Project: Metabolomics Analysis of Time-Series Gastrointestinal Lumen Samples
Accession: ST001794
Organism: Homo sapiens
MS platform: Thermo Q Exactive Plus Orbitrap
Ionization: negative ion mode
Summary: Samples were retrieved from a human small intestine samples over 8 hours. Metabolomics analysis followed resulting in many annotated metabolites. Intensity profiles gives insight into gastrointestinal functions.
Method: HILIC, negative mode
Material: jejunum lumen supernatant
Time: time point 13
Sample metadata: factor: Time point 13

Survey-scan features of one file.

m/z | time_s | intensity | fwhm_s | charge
102.955 | 28 | 1.1e5 | 3 | -
89.023 | 28 | 4.3e5 | 5 | -
61.987 | 28 | 6.2e5 | 2 | -
102.955 | 29 | 1.1e5 | 1 | -
112.984 | 29 | 4.9e5 | 4 | -
61.987 | 30 | 6.0e5 | 2 | -
96.958 | 30 | 1.3e5 | 2 | -
134.893 | 30 | 1.2e5 | 1 | -
144.922 | 31 | 5.5e5 | 1 | -
112.984 | 31 | 4.8e5 | 1 | -
89.023 | 31 | 3.7e5 | 1 | -
94.923 | 31 | 2.7e5 | 1 | -
134.893 | 32 | 1.3e5 | 1 | -
116.919 | 32 | 1.3e5 | 24 | -
102.955 | 32 | 1.1e5 | 3 | -
132.866 | 32 | 4.1e5 | 1 | -
98.937 | 32 | 9.4e4 | 3 | -
89.023 | 33 | 3.4e5 | 2 | -
61.987 | 34 | 6.1e5 | 2 | -
132.866 | 34 | 4.0e5 | 2 | -
112.984 | 34 | 4.8e5 | 2 | -
144.922 | 35 | 5.3e5 | 5 | -
134.893 | 35 | 1.2e5 | 4 | -
112.984 | 35 | 4.7e5 | 3 | -
132.866 | 35 | 3.9e5 | 2 | -
61.987 | 36 | 6.0e5 | 3 | -
94.923 | 36 | 2.5e5 | 2 | -
119.945 | 36 | 1.6e5 | 8 | -
84.007 | 36 | 2.4e5 | 5 | 1
102.955 | 37 | 1.1e5 | 1 | -
85.003 | 37 | 1.0e5 | 10 | -
65.013 | 37 | 2.6e5 | 9 | -
96.958 | 37 | 1.4e5 | 7 | -
89.023 | 38 | 3.8e5 | 4 | -
144.922 | 38 | 5.4e5 | 7 | -
132.866 | 38 | 3.9e5 | 2 | -
101.932 | 38 | 2.2e5 | 2 | -
134.893 | 38 | 1.3e5 | 4 | -
65.013 | 39 | 2.4e5 | 6 | -
132.866 | 39 | 4.1e5 | 2 | -
94.923 | 39 | 2.8e5 | 5 | -
102.955 | 39 | 1.1e5 | 2 | -
65.013 | 40 | 2.0e5 | 2 | -
140.984 | 40 | 1.1e5 | 20 | -
101.932 | 40 | 2.2e5 | 3 | -
102.955 | 41 | 1.1e5 | 9 | -
132.866 | 41 | 3.9e5 | 2 | -
84.007 | 41 | 1.5e5 | 1 | -
61.987 | 42 | 6.3e5 | 5 | -
112.984 | 42 | 4.8e5 | 7 | -
119.945 | 42 | 1.6e5 | 5 | -
101.932 | 42 | 2.1e5 | 1 | -
116.920 | 42 | 1.1e5 | 2 | -
89.023 | 42 | 3.6e5 | 2 | -
96.958 | 43 | 1.3e5 | 4 | -
92.926 | 44 | 4.4e5 | 32 | -
132.866 | 44 | 3.9e5 | 2 | -
94.923 | 44 | 2.9e5 | 2 | -
134.893 | 44 | 1.4e5 | 6 | -
84.007 | 44 | 2.4e5 | 5 | -
65.013 | 44 | 2.3e5 | 3 | -
94.923 | 44 | 2.5e5 | 1 | -
144.922 | 44 | 5.4e5 | 5 | -
112.984 | 44 | 4.9e5 | 5 | -
132.866 | 45 | 4.0e5 | 1 | -
101.932 | 46 | 2.2e5 | 5 | -
65.013 | 46 | 2.4e5 | 4 | -
134.893 | 46 | 1.1e5 | 2 | -
140.984 | 46 | 1.1e5 | 11 | -
84.007 | 47 | 1.4e5 | 1 | -
116.927 | 47 | 4.1e5 | 30 | -
132.866 | 47 | 3.9e5 | 3 | -
119.945 | 47 | 1.6e5 | 11 | -
84.007 | 48 | 1.8e5 | 2 | -
134.893 | 48 | 1.2e5 | 1 | -
141.019 | 48 | 1.2e5 | 2 | 1
61.987 | 49 | 6.2e5 | 6 | -
89.023 | 49 | 3.9e5 | 3 | -
118.003 | 49 | 1.1e5 | 2 | -
134.893 | 49 | 1.2e5 | 3 | -
102.955 | 49 | 1.0e5 | 1 | -
61.987 | 50 | 6.0e5 | 1 | -
144.922 | 50 | 5.2e5 | 1 | -
90.008 | 50 | 4.5e5 | 2 | 1
116.024 | 50 | 1.8e5 | 8 | 1
65.013 | 50 | 2.0e5 | 2 | -
144.922 | 50 | 5.4e5 | 4 | -
89.023 | 51 | 3.8e5 | 3 | 1
61.987 | 51 | 6.2e5 | 8 | -
87.002 | 51 | 3.4e5 | 2 | -
98.947 | 52 | 5.9e5 | 1 | -
100.944 | 52 | 2.3e5 | 1 | -
89.023 | 52 | 3.6e5 | 2 | -
489.276 | 52 | 5.2e5 | 2 | 1
287.022 | 52 | 1.6e5 | 2 | 1
303.017 | 52 | 9.7e4 | 2 | -
254.996 | 53 | 1.5e5 | 2 | 1
132.019 | 53 | 9.3e4 | 2 | -
208.975 | 53 | 2.9e5 | 2 | 1
203.000 | 53 | 5.8e5 | 2 | 1
230.996 | 53 | 3.8e5 | 2 | 1
271.027 | 53 | 2.9e5 | 2 | 1
92.926 | 53 | 2.7e5 | 5 | -
102.955 | 53 | 1.0e5 | 3 | -
301.997 | 54 | 2.6e5 | 3 | 1
192.980 | 54 | 1.8e5 | 2 | -
206.995 | 54 | 1.4e5 | 2 | -
193.049 | 54 | 1.2e5 | 2 | 1
94.003 | 55 | 4.5e5 | 2 | -
261.006 | 55 | 4.1e5 | 2 | -
89.023 | 55 | 3.4e5 | 5 | -
285.006 | 55 | 3.2e5 | 3 | 1
144.922 | 56 | 4.4e5 | 3 | -
247.986 | 56 | 1.4e5 | 2 | -
98.954 | 56 | 1.2e5 | 2 | -
218.995 | 56 | 3.9e5 | 2 | 1
213.980 | 56 | 9.9e4 | 2 | -
217.016 | 57 | 5.0e5 | 2 | 1
297.006 | 57 | 4.4e5 | 2 | -
215.000 | 57 | 3.4e5 | 2 | 1
329.032 | 57 | 2.5e5 | 2 | 1
198.987 | 57 | 1.9e5 | 2 | -
423.001 | 57 | 1.8e5 | 2 | 1
163.038 | 57 | 1.5e5 | 2 | -
232.975 | 57 | 1.2e5 | 2 | -
206.995 | 58 | 3.9e5 | 2 | 1
93.008 | 58 | 3.8e5 | 2 | -
437.053 | 58 | 1.3e5 | 2 | 1
275.022 | 58 | 1.3e5 | 3 | -
89.023 | 58 | 3.2e5 | 1 | -
261.006 | 59 | 6.7e5 | 3 | 1
215.996 | 59 | 2.4e5 | 2 | -
323.022 | 59 | 1.7e5 | 2 | 1
244.027 | 59 | 1.2e5 | 2 | -
399.074 | 59 | 9.7e4 | 2 | 1
357.027 | 59 | 2.5e5 | 4 | 1
259.994 | 59 | 1.4e5 | 2 | -
306.990 | 59 | 1.3e5 | 2 | -
259.027 | 59 | 5.0e5 | 3 | 1
218.011 | 59 | 2.5e5 | 2 | -
421.058 | 59 | 1.9e5 | 2 | 1
231.991 | 59 | 1.1e5 | 3 | -
109.028 | 60 | 3.8e5 | 2 | -
65.013 | 60 | 3.5e5 | 15 | -
309.042 | 60 | 3.4e5 | 3 | 1
228.980 | 60 | 3.0e5 | 2 | -
271.986 | 60 | 1.9e5 | 2 | -
125.023 | 60 | 1.6e5 | 3 | -
79.956 | 60 | 9.9e4 | 4 | -
189.984 | 60 | 9.8e4 | 2 | -
327.016 | 60 | 9.4e4 | 5 | -
257.011 | 60 | 7.3e5 | 2 | 1
144.922 | 60 | 4.1e5 | 3 | -
163.024 | 60 | 2.0e5 | 2 | -
243.991 | 60 | 1.1e5 | 3 | -
473.280 | 60 | 1.0e5 | 2 | -
194.959 | 61 | 5.9e5 | 2 | -
350.069 | 61 | 1.1e5 | 3 | -
85.003 | 61 | 1.2e5 | 35 | -
203.069 | 61 | 1.0e5 | 3 | -
111.043 | 61 | 1.0e5 | 2 | -
378.100 | 62 | 6.7e5 | 4 | 1
265.071 | 62 | 4.9e5 | 2 | 1
206.995 | 62 | 4.7e5 | 2 | -
351.016 | 62 | 3.1e5 | 4 | 1
116.024 | 62 | 2.0e5 | 5 | -
91.028 | 62 | 1.5e5 | 2 | -
229.975 | 62 | 1.0e5 | 3 | -
289.001 | 62 | 5.6e5 | 3 | 1
151.038 | 62 | 4.9e5 | 2 | 1
104.024 | 62 | 2.9e5 | 2 | -
232.975 | 62 | 2.1e5 | 3 | -
153.867 | 62 | 1.6e5 | 9 | -
313.037 | 62 | 1.2e5 | 8 | -
130.039 | 62 | 1.2e5 | 3 | -
136.890 | 62 | 1.0e5 | 7 | -
272.952 | 62 | 1.0e5 | 2 | -
303.086 | 62 | 9.8e4 | 2 | -
178.964 | 62 | 9.7e4 | 2 | -
218.995 | 63 | 7.8e5 | 2 | 1
303.017 | 63 | 4.3e5 | 2 | 1
191.033 | 63 | 3.9e5 | 3 | 1
239.128 | 63 | 2.1e5 | 2 | -
340.084 | 63 | 2.0e5 | 2 | -
107.023 | 63 | 1.5e5 | 2 | -
239.059 | 63 | 1.4e5 | 2 | -
164.045 | 63 | 1.3e5 | 2 | -
337.001 | 63 | 1.2e5 | 2 | -
316.996 | 63 | 1.0e5 | 2 | -
246.990 | 63 | 6.4e5 | 2 | 1
132.866 | 63 | 4.6e5 | 12 | -
230.011 | 63 | 3.1e5 | 5 | -
299.022 | 63 | 2.7e5 | 6 | 1
331.048 | 63 | 2.3e5 | 2 | -
233.011 | 63 | 1.9e5 | 5 | -
240.980 | 63 | 1.9e5 | 2 | -
275.022 | 63 | 1.8e5 | 6 | -
160.934 | 63 | 1.5e5 | 4 | -
278.012 | 63 | 1.3e5 | 2 | -
251.055 | 63 | 1.2e5 | 3 | -
